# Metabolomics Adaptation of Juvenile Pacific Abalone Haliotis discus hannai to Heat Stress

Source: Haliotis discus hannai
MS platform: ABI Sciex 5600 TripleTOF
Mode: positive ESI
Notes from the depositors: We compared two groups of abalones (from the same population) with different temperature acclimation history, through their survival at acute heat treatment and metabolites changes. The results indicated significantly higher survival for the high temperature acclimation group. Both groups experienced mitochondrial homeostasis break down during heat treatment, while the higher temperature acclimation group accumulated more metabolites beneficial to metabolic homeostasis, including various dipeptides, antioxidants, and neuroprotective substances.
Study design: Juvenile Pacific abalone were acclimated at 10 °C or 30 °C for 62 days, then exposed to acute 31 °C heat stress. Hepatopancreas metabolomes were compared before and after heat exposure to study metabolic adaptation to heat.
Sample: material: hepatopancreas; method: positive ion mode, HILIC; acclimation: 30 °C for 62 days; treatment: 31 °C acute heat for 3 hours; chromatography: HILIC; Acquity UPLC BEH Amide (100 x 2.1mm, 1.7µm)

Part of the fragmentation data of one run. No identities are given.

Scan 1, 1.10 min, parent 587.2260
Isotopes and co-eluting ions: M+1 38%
[543.2255, 11; 551.2596, 5; 587.2199, 1000]

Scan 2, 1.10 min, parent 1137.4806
[587.2166, 1000]

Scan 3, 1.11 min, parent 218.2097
[43.0603, 34; 45.0383, 68; 57.0767, 68; 58.0683, 34; 59.0522, 34; 70.0690, 171; 71.0938, 34; 74.0965, 68; 83.0617, 34; 88.0788, 221; 97.0673, 34; 98.0611, 34; 102.0984, 34; 106.0984, 34; 110.0337, 34; 114.0541, 34; 118.0734, 34; 128.0513, 34; 130.0676, 34; 138.0589, 34; 145.0791, 1000; 200.2107, 137]

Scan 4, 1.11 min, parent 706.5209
[120.0683, 27; 197.0499, 27; 199.0373, 27; 199.1404, 27; 200.0636, 27; 260.1291, 27; 313.2752, 54; 314.2784, 27; 339.0835, 27; 373.2422, 27; 387.2635, 27; 420.2942, 54; 492.2545, 54; 507.2419, 54; 508.2457, 54; 532.2446, 109; 533.2372, 391; 535.2704, 54; 551.2636, 54; 568.2590, 136; 688.2699, 589; 706.5128, 1000]

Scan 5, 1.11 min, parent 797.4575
[161.0920, 29; 274.2801, 88; 359.2105, 29; 387.2579, 59; 388.2541, 29; 407.2430, 29; 461.2323, 29; 508.2267, 29; 515.3126, 29; 524.4731, 29; 533.2469, 59; 601.1860, 25; 619.1768, 29; 625.4658, 29; 688.2662, 118; 706.2700, 59; 706.5240, 118; 737.2595, 29; 761.2572, 29; 779.3145, 29; 779.4243, 59; 797.4524, 1000]

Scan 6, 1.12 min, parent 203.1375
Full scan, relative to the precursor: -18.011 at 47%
[44.0564, 91; 55.0555, 45; 55.8917, 39; 56.0578, 45; 58.9972, 39; 69.0692, 39; 72.0806, 91; 74.0130, 45; 77.0379, 45; 82.0314, 39; 83.0694, 39; 84.0868, 39; 86.0999, 91; 94.0740, 39; 95.0551, 39; 95.9753, 39; 97.0687, 45; 104.0529, 91; 130.0676, 689; 132.0463, 1000; 157.0829, 181; 158.0636, 136]

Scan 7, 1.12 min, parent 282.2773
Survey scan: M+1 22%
[41.0411, 333; 42.0373, 333; 43.0557, 667; 55.0596, 333; 56.0557, 333; 57.0724, 333; 58.0693, 333; 59.0511, 1000; 69.0716, 333; 87.0492, 667; 96.0813, 667; 129.0743, 667; 150.0222, 667; 152.0705, 1000; 196.9670, 667; 228.2314, 667; 240.1832, 667; 246.2493, 667; 252.2682, 667; 264.2727, 667; 265.9980, 667; 282.2736, 1000]

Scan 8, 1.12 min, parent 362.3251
[57.0735, 39; 70.0655, 39; 72.0902, 39; 81.0720, 39; 86.0973, 59; 88.0827, 59; 102.0927, 79; 104.9695, 59; 120.0699, 39; 122.9791, 39; 145.0808, 39; 146.1219, 39; 150.1135, 39; 192.0323, 114; 256.2612, 966; 300.2900, 311; 318.2995, 1000; 344.1873, 39; 344.3203, 59; 362.3280, 389]

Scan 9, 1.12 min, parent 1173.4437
[587.2206, 1000]

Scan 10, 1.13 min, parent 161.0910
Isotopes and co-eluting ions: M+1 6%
[44.0544, 1000; 90.0587, 23]

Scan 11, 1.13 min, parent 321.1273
[44.0554, 333; 55.0575, 667; 59.0511, 667; 67.0578, 333; 69.0715, 667; 70.0725, 333; 71.0522, 333; 81.0365, 667; 85.0638, 333; 87.0452, 333; 89.0640, 333; 90.0574, 333; 91.0576, 333; 93.0734, 333; 95.0920, 333; 109.0672, 667; 133.1028, 667; 151.1188, 1000; 161.0919, 667; 223.9924, 667; 282.2804, 667; 304.1570, 667]

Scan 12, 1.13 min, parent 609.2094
[121.0681, 317; 161.1008, 159; 183.0743, 159; 191.1063, 475; 192.0672, 475; 222.0658, 159; 275.2768, 159; 282.2756, 159; 310.1291, 159; 313.1953, 159; 321.1158, 159; 432.1885, 159; 454.3526, 317; 519.2176, 159; 521.2433, 159; 533.2042, 159; 536.2294, 159; 537.2615, 159; 539.2632, 159; 549.2490, 475; 565.2275, 317; 567.2506, 1000]

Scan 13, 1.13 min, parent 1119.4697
[271.0337, 49; 310.2652, 49; 314.3304, 49; 402.1400, 49; 417.0562, 49; 530.7895, 49; 531.2429, 57; 532.2344, 49; 533.2464, 1000; 533.9832, 49; 534.2463, 49; 539.7104, 49; 543.1863, 49; 549.2391, 49; 550.1814, 49; 551.2565, 49; 552.2698, 49; 567.1837, 57; 587.2167, 558; 589.2446, 57; 609.2161, 171; 609.3235, 114]

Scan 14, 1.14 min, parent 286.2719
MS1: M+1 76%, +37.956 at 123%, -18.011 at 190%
[43.0639, 500; 44.0572, 500; 57.0745, 500; 60.0520, 500; 67.0635, 1000; 70.0666, 500; 72.0507, 1000; 81.0757, 1000; 83.0911, 1000; 95.0920, 500; 97.0672, 500; 99.0879, 500; 100.1173, 1000; 111.0426, 500; 114.1035, 500; 124.0847, 500; 128.0719, 500; 142.1303, 1000; 171.1648, 1000; 230.2481, 1000; 238.2616, 1000; 268.2761, 1000]

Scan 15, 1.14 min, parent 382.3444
[59.0511, 246; 69.0739, 123; 71.0736, 123; 72.0817, 123; 82.0669, 123; 87.0504, 246; 96.0853, 123; 97.1060, 123; 101.0602, 246; 108.0847, 246; 110.0277, 123; 114.0960, 123; 115.0768, 246; 117.0692, 123; 136.0796, 246; 137.0616, 246; 159.1200, 246; 179.0713, 246; 257.0602, 246; 283.2752, 246; 347.2518, 246; 382.3398, 1000]

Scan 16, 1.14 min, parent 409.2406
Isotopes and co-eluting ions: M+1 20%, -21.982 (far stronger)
[57.0745, 50; 71.0890, 25; 85.0676, 50; 89.0600, 50; 90.0667, 25; 104.0586, 25; 105.0687, 25; 109.1054, 25; 116.0542, 50; 120.0882, 25; 123.0849, 25; 128.0767, 25; 133.0930, 25; 151.0963, 50; 159.1164, 25; 161.0901, 25; 164.0698, 25; 201.0844, 50; 279.0880, 50; 290.1397, 50; 321.2292, 50; 409.2386, 1000]

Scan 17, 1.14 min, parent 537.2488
[73.0502, 59; 147.0626, 254; 148.0664, 149; 149.0529, 59; 221.0932, 59; 222.0889, 89; 223.0637, 119; 224.0639, 59; 281.0516, 876; 282.0538, 1000; 298.0803, 59; 299.0637, 59; 300.0658, 59; 326.9668, 59; 327.9636, 149; 341.0163, 119; 342.0161, 119; 415.0269, 149; 416.0294, 565; 504.1035, 196; 509.2594, 119; 535.5886, 89]

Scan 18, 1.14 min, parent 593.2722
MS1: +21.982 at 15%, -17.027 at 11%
[281.0540, 51; 282.0490, 67; 415.0269, 34; 416.0352, 51; 504.1130, 34; 509.2848, 51; 533.2464, 51; 537.2615, 1000; 551.2432, 67; 593.2731, 610]

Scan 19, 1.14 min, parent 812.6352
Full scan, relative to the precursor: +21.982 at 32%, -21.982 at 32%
[161.0990, 152; 191.1024, 130; 236.1536, 130; 249.1374, 130; 254.1888, 130; 387.2658, 152; 409.2300, 152; 459.1909, 152; 527.2019, 304; 535.2700, 152; 543.1994, 152; 544.2020, 152; 559.2399, 152; 571.2034, 152; 591.2383, 130; 601.3301, 130; 603.2097, 1000; 610.2813, 130; 622.1345, 130; 630.2927, 130; 794.3633, 152; 795.5559, 152]

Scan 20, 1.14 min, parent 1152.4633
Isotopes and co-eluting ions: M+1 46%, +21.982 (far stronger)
[181.1230, 171; 397.1508, 171; 425.0463, 171; 431.2600, 171; 445.4109, 171; 454.2328, 171; 482.4296, 171; 511.2116, 171; 534.2366, 171; 538.2293, 171; 565.2443, 200; 566.2202, 171; 578.7850, 171; 583.2291, 171; 587.2064, 800; 588.2353, 400; 592.0963, 171; 597.6108, 171; 612.4390, 171; 812.2620, 200; 812.3741, 200; 812.5944, 1000]

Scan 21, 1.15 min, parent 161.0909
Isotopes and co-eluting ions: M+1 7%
[44.0526, 1000]

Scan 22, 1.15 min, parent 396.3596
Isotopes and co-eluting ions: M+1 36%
[86.1011, 33; 96.0784, 98; 97.0284, 65; 101.0643, 65; 107.0731, 33; 108.0847, 98; 110.0733, 65; 119.0510, 33; 120.0820, 65; 121.1020, 33; 122.1015, 65; 133.0881, 33; 135.0847, 33; 136.0762, 131; 137.0698, 33; 145.0636, 33; 149.1009, 33; 163.1117, 33; 166.0647, 33; 170.0799, 33; 384.3509, 825; 396.3557, 1000]

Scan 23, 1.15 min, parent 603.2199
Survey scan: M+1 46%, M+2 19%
[161.1043, 250; 210.1187, 250; 273.0987, 250; 335.1920, 250; 396.2186, 250; 396.3640, 750; 459.2238, 500; 470.1866, 250; 471.2262, 250; 483.2105, 250; 485.1833, 250; 498.1609, 250; 498.2895, 250; 499.2028, 750; 500.2080, 500; 503.2108, 250; 525.1902, 500; 527.2049, 1000; 543.2122, 500; 544.2346, 500; 559.2296, 750; 565.2339, 500]

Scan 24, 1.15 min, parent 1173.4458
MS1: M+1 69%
[587.2231, 1000]

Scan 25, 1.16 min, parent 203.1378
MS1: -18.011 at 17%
[44.0507, 39; 56.0556, 78; 57.0766, 39; 59.0629, 78; 72.0877, 39; 74.0649, 39; 77.0427, 78; 82.0351, 39; 86.0972, 39; 91.0589, 39; 103.0561, 39; 104.0571, 39; 105.0817, 39; 111.0470, 39; 127.0386, 117; 129.0597, 78; 130.0706, 546; 132.0477, 1000; 139.0313, 39; 143.0280, 39; 144.0550, 39; 157.0809, 117]

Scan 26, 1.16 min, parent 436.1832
[70.0689, 26; 86.1011, 1000; 87.0464, 26; 95.0879, 26; 101.0248, 51; 103.0375, 26; 109.0613, 26; 113.0656, 26; 121.0665, 26; 157.1337, 746; 165.0919, 77; 185.1277, 533; 191.1101, 51; 199.1857, 77; 203.1440, 596; 227.1792, 51; 237.1154, 51; 313.1156, 51; 316.2191, 51; 377.1832, 51; 418.2133, 51; 436.1881, 474]

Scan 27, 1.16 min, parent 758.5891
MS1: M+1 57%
[133.1043, 36; 147.0643, 18; 207.0400, 18; 221.0826, 18; 281.0515, 55; 282.1386, 18; 295.0962, 18; 341.0317, 18; 355.0593, 36; 415.0323, 18; 418.1558, 18; 429.0884, 55; 430.0583, 18; 436.1852, 36; 456.2114, 16; 459.0492, 16; 470.3573, 16; 474.3826, 18; 503.1005, 55; 520.3675, 18; 756.2434, 18; 758.5909, 1000]

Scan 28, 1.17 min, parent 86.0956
[41.0456, 1000; 42.0418, 333; 43.0215, 667; 44.0181, 667; 54.0042, 286; 55.9032, 286; 56.0588, 1000; 57.0628, 1000; 58.0714, 286; 68.0499, 333; 69.0388, 333; 70.0689, 333; 71.0795, 286]

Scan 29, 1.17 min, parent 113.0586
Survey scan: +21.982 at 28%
[42.0400, 1000; 43.0307, 1000; 44.0516, 428; 44.9827, 428; 53.0419, 428; 54.0342, 428; 55.0220, 428; 56.0514, 428; 57.0469, 428; 58.0703, 500; 68.0163, 1000; 69.0481, 1000; 79.0563, 428; 83.0654, 428; 84.0674, 500; 85.0689, 428; 86.0086, 428; 95.0605, 500; 96.0826, 500]

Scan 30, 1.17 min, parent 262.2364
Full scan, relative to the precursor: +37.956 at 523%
[46.0664, 333; 55.0616, 333; 69.0423, 333; 70.0654, 333; 71.0878, 333; 72.0829, 667; 73.0886, 333; 82.0707, 333; 83.0462, 333; 86.0972, 667; 87.0556, 333; 88.0404, 333; 91.0590, 333; 99.0459, 333; 102.0940, 667; 110.0276, 333; 114.0870, 333; 118.0381, 333; 200.2045, 1000; 206.1271, 667; 216.0696, 667; 234.1129, 667]

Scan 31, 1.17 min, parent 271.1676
[59.0532, 500; 68.0534, 500; 84.0816, 500; 87.0412, 500; 97.0658, 500; 118.0000, 500; 122.0643, 500; 124.0643, 500; 127.0687, 1000; 136.0533, 500; 142.0516, 1000; 145.1009, 500; 148.0492, 500; 154.0470, 500; 156.1436, 500; 165.0522, 429; 174.0911, 429; 175.1477, 429; 179.0073, 429; 180.0824, 500; 191.0791, 500; 226.1849, 500]

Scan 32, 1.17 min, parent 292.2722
[43.0446, 333; 55.0543, 667; 56.0514, 667; 70.0325, 667; 82.0720, 333; 86.0985, 667; 87.0543, 333; 88.0747, 333; 89.0639, 333; 91.0563, 333; 118.0809, 333; 119.0847, 667; 124.0440, 333; 125.0744, 333; 127.0339, 333; 131.0855, 333; 137.0435, 333; 138.0439, 333; 174.1263, 667; 214.1611, 667; 234.0785, 667; 292.2763, 1000]

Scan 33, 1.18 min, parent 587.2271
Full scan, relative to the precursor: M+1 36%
[543.2320, 9; 587.2198, 1000]

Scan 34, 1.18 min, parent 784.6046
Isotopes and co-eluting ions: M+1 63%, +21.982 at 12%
[587.2198, 1000; 784.5987, 30]

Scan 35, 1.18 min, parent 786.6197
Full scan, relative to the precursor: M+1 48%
[313.2748, 17; 359.2580, 17; 545.2120, 15; 550.2504, 15; 551.4774, 15; 567.2939, 15; 569.1497, 15; 582.3604, 15; 597.4698, 85; 604.2142, 15; 605.9529, 15; 609.3303, 15; 615.9423, 15; 626.9314, 15; 630.1091, 15; 630.2502, 15; 640.5544, 15; 641.1343, 15; 643.0215, 15; 784.1893, 17; 784.5908, 225; 786.6113, 1000]

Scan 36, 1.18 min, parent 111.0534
[41.0456, 43; 43.0234, 43; 51.0229, 37; 53.0419, 86; 54.0424, 43; 55.0585, 172; 56.0546, 43; 57.0373, 37; 58.0639, 37; 65.0410, 215; 67.0198, 37; 69.0481, 86; 70.0407, 37; 81.0478, 534; 81.9358, 37; 82.0554, 1000; 82.9195, 37; 83.0654, 215; 93.0490, 43; 94.0302, 43; 96.0674, 43; 109.0408, 43]

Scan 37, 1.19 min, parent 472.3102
[72.0841, 667; 79.0601, 333; 81.0731, 667; 86.0985, 1000; 95.0605, 333; 120.0713, 333; 128.0607, 333; 133.0654, 333; 143.1204, 333; 149.1009, 333; 159.0738, 333; 161.0918, 667; 171.1169, 1000; 183.0838, 333; 185.1641, 1000; 189.1222, 333; 191.1102, 333; 193.0870, 333; 211.1446, 333; 227.1941, 333; 284.2030, 667; 455.3474, 667]

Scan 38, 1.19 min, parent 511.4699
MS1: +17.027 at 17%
[101.0644, 500; 104.0600, 428; 105.0586, 428; 108.9748, 428; 120.0820, 428; 130.0883, 428; 133.1092, 428; 134.0691, 428; 138.1066, 428; 140.1154, 428; 146.0215, 428; 149.0975, 428; 161.0972, 500; 185.1660, 428; 187.0735, 428; 191.1063, 500; 201.0923, 500; 237.1068, 500; 286.1703, 1000; 314.1684, 1000; 493.1928, 1000; 502.2530, 500]

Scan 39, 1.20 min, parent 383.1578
[86.0646, 500; 109.1038, 500; 113.0013, 500; 118.0350, 500; 119.0770, 500; 121.0664, 500; 126.0585, 500; 130.0690, 500; 133.0621, 500; 137.0467, 500; 139.0859, 500; 147.0438, 500; 148.1244, 500; 149.0545, 500; 151.0807, 1000; 157.0421, 1000; 163.1009, 500; 169.0752, 500; 171.1132, 500; 175.0826, 500; 180.1069, 1000; 255.1709, 1000]

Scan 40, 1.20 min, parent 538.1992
[73.0489, 271; 147.0710, 271; 148.0680, 108; 149.0648, 163; 221.0930, 108; 222.0803, 108; 223.0699, 108; 281.0491, 593; 282.0583, 676; 283.0433, 1000; 299.0659, 108; 301.0571, 163; 328.9489, 163; 341.0056, 163; 343.0171, 271; 415.0466, 108; 416.0406, 108; 417.0329, 648; 438.2271, 108; 476.1992, 108; 505.1006, 271; 510.2489, 357]

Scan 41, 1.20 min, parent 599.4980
[75.0453, 22; 91.0522, 22; 95.0878, 22; 109.1068, 22; 123.1191, 22; 147.1205, 43; 203.1780, 22; 221.0867, 22; 260.1672, 22; 281.0538, 65; 282.0559, 43; 283.0504, 43; 299.0513, 22; 301.0547, 43; 302.1382, 22; 313.2797, 43; 505.1070, 43; 538.2419, 1000; 563.2344, 65; 581.2789, 43; 582.2449, 43; 599.4910, 164]

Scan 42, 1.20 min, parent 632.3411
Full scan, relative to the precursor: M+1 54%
[201.0782, 333; 203.1800, 333; 245.1145, 333; 299.1631, 333; 302.1479, 333; 314.1632, 333; 317.1768, 333; 320.1142, 333; 334.1148, 333; 385.1943, 333; 413.1849, 333; 430.2156, 667; 467.3083, 333; 472.2608, 333; 498.2737, 333; 515.3021, 1000; 526.2565, 333; 541.2128, 667; 543.3005, 667; 566.2599, 333; 582.2279, 333; 599.2089, 333]

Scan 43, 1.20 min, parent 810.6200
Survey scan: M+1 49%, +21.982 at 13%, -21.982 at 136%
[143.1103, 52; 153.0457, 52; 220.0828, 52; 246.2466, 52; 269.1743, 52; 274.0818, 52; 295.1903, 52; 296.2439, 52; 310.0397, 52; 316.1665, 52; 317.1818, 52; 515.2925, 121; 519.3357, 52; 522.3182, 52; 523.3432, 52; 537.4500, 60; 543.2841, 181; 615.3284, 60; 632.1105, 60; 632.2448, 121; 808.3931, 60; 810.6161, 1000]

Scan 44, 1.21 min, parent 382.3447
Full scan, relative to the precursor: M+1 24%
[59.0510, 115; 81.0680, 115; 87.0464, 115; 91.0549, 115; 93.0706, 115; 95.0892, 230; 96.0798, 230; 99.0808, 115; 101.0601, 115; 108.0876, 115; 125.0570, 115; 126.0269, 115; 127.0338, 115; 131.0758, 115; 133.0929, 115; 136.0746, 115; 144.0617, 115; 145.0957, 115; 170.0908, 230; 179.0824, 230; 257.0667, 230; 382.3451, 1000]

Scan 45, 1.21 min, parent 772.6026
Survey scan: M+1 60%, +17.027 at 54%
[242.2496, 60; 259.2319, 60; 260.1559, 140; 270.2267, 60; 281.0443, 60; 287.1457, 60; 296.1737, 60; 298.1553, 60; 313.2821, 60; 314.1458, 60; 520.3834, 60; 537.2546, 60; 538.2094, 60; 541.1997, 60; 581.2585, 70; 582.2313, 70; 599.1607, 70; 599.2708, 70; 599.4944, 140; 600.4995, 70; 770.2268, 70; 772.6077, 1000]

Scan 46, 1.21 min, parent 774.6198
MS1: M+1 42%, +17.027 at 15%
[147.0779, 171; 149.1317, 171; 150.9805, 171; 175.1346, 171; 203.1299, 171; 204.1064, 171; 221.0784, 171; 261.1655, 171; 296.0964, 171; 308.0807, 171; 311.9156, 171; 325.1725, 171; 371.2651, 171; 388.2479, 171; 416.1839, 171; 420.7488, 171; 434.1038, 171; 600.4892, 200; 756.5562, 200; 772.2366, 200; 772.3694, 200; 772.5881, 1000]

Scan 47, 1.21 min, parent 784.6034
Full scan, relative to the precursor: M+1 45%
[148.0628, 171; 387.2517, 200; 395.3043, 171; 412.8908, 171; 413.2506, 171; 449.2685, 200; 500.3713, 200; 502.3441, 200; 520.3225, 200; 544.3229, 171; 548.2413, 171; 550.2469, 171; 554.2427, 171; 555.6429, 171; 560.3267, 171; 574.8763, 171; 579.0923, 171; 595.2390, 171; 600.3032, 171; 604.2796, 171; 610.0587, 171; 774.5970, 1000]

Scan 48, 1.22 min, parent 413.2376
[70.0725, 333; 79.0613, 333; 86.1012, 1000; 104.0801, 333; 109.1039, 333; 113.0716, 333; 114.0585, 333; 128.0719, 333; 131.1193, 667; 145.1043, 333; 157.0493, 333; 161.0651, 333; 163.1082, 333; 170.1148, 667; 183.0724, 333; 187.1024, 667; 197.1088, 333; 201.0903, 667; 205.0492, 333; 209.1321, 333; 211.1488, 333; 335.1819, 667]

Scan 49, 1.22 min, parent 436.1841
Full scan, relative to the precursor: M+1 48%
[86.0985, 51; 89.0640, 51; 95.0865, 103; 110.0601, 51; 113.1030, 51; 121.0835, 51; 134.0789, 51; 137.0583, 51; 157.0387, 51; 159.1164, 51; 165.0920, 103; 175.0845, 51; 183.0876, 51; 191.1083, 51; 195.1232, 51; 201.0824, 51; 207.1129, 51; 232.1755, 103; 363.1547, 103; 390.1833, 103; 418.1704, 103; 436.1795, 1000]

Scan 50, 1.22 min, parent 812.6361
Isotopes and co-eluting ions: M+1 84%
[123.1239, 429; 139.1109, 429; 147.1155, 429; 157.1039, 500; 161.1418, 1000; 171.1188, 429; 172.1203, 429; 175.1087, 429; 179.1089, 429; 185.1374, 429; 189.1281, 429; 191.0966, 429; 231.2108, 429; 237.1675, 429; 241.1836, 500; 254.1216, 429; 259.2186, 500; 286.2703, 429; 304.0369, 500; 409.2272, 500; 528.4094, 500; 530.2522, 500]

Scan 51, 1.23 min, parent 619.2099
[95.0893, 324; 131.0888, 162; 149.1387, 162; 155.0481, 162; 161.1365, 162; 175.1515, 162; 191.1025, 162; 199.1501, 162; 217.1182, 324; 241.1902, 162; 259.2027, 162; 260.1765, 162; 288.1541, 162; 307.0557, 162; 351.2435, 486; 357.1916, 162; 401.2584, 162; 542.2239, 324; 559.1668, 324; 569.1767, 324; 575.1935, 324; 586.2057, 1000]

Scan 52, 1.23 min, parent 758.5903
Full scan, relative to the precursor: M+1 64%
[221.0890, 298; 281.0469, 1000; 401.2331, 298; 429.1003, 298; 474.3737, 950; 503.1007, 595; 504.1256, 298; 520.3614, 298; 619.1937, 869; 619.4210, 298; 756.2167, 298]

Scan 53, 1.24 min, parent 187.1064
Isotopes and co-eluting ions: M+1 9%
[43.0575, 20; 56.0514, 91; 70.0678, 1000; 84.0468, 141; 116.0723, 20; 117.0630, 20; 130.0690, 27; 142.1236, 27]

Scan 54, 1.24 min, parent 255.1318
[55.0575, 667; 59.0510, 333; 69.0738, 333; 81.0731, 667; 82.0656, 333; 84.0867, 333; 87.0438, 667; 95.0838, 333; 96.0743, 333; 98.9872, 333; 107.0833, 333; 109.0745, 333; 110.0659, 333; 111.0544, 667; 120.0420, 333; 127.0941, 333; 133.0735, 333; 147.0609, 1000; 173.0728, 667; 174.0763, 667; 213.9904, 667; 222.1453, 667]

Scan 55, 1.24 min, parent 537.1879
[281.0492, 773; 282.0560, 715; 416.0293, 442; 509.2434, 1000]

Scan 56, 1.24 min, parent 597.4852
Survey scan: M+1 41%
[537.2417, 1000]

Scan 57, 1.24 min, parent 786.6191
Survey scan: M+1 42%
[313.2773, 190; 417.1765, 95; 500.3840, 95; 502.3821, 190; 536.2650, 95; 537.2124, 190; 538.3106, 81; 539.2435, 81; 545.3465, 81; 550.2965, 81; 565.2373, 81; 569.2133, 81; 569.3173, 81; 572.4196, 81; 573.2133, 81; 579.2311, 190; 581.2385, 81; 587.2266, 81; 593.5091, 81; 597.1847, 190; 597.4732, 1000; 784.1971, 95]

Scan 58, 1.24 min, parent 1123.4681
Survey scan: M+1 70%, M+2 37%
[262.1612, 31; 321.8640, 31; 333.8787, 31; 366.1224, 31; 381.3127, 31; 384.0342, 31; 386.1023, 31; 436.2028, 31; 460.1187, 31; 482.3769, 31; 535.2599, 72; 536.2813, 72; 537.2580, 287; 585.3824, 36; 587.0598, 36; 587.2232, 1000; 587.5093, 36; 588.2248, 36; 592.6741, 31; 597.4904, 72; 786.3512, 36; 786.6231, 451]

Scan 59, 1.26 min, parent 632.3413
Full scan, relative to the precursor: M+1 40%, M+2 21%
[86.0985, 400; 197.1226, 200; 203.1420, 200; 228.1313, 200; 245.1234, 200; 262.0611, 200; 282.1386, 200; 286.1774, 200; 299.0587, 200; 299.1608, 400; 314.1733, 400; 317.1719, 400; 359.1754, 200; 371.1921, 400; 412.2601, 200; 413.2451, 200; 430.2099, 400; 455.2155, 200; 526.2664, 600; 543.2909, 1000; 586.2123, 400; 632.3333, 1000]

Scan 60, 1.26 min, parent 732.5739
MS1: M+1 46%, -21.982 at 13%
[269.1583, 333; 288.9966, 333; 430.2070, 333; 446.3484, 1000; 447.2663, 333; 474.3582, 333; 515.2959, 333; 516.1639, 286; 522.3858, 333; 526.2890, 333; 527.4147, 286; 535.2697, 286; 537.2385, 333; 543.3007, 333; 547.2350, 286; 548.1921, 286; 563.9385, 333; 587.2335, 1000; 588.2043, 666; 590.1452, 333; 632.1990, 333; 632.3298, 333]
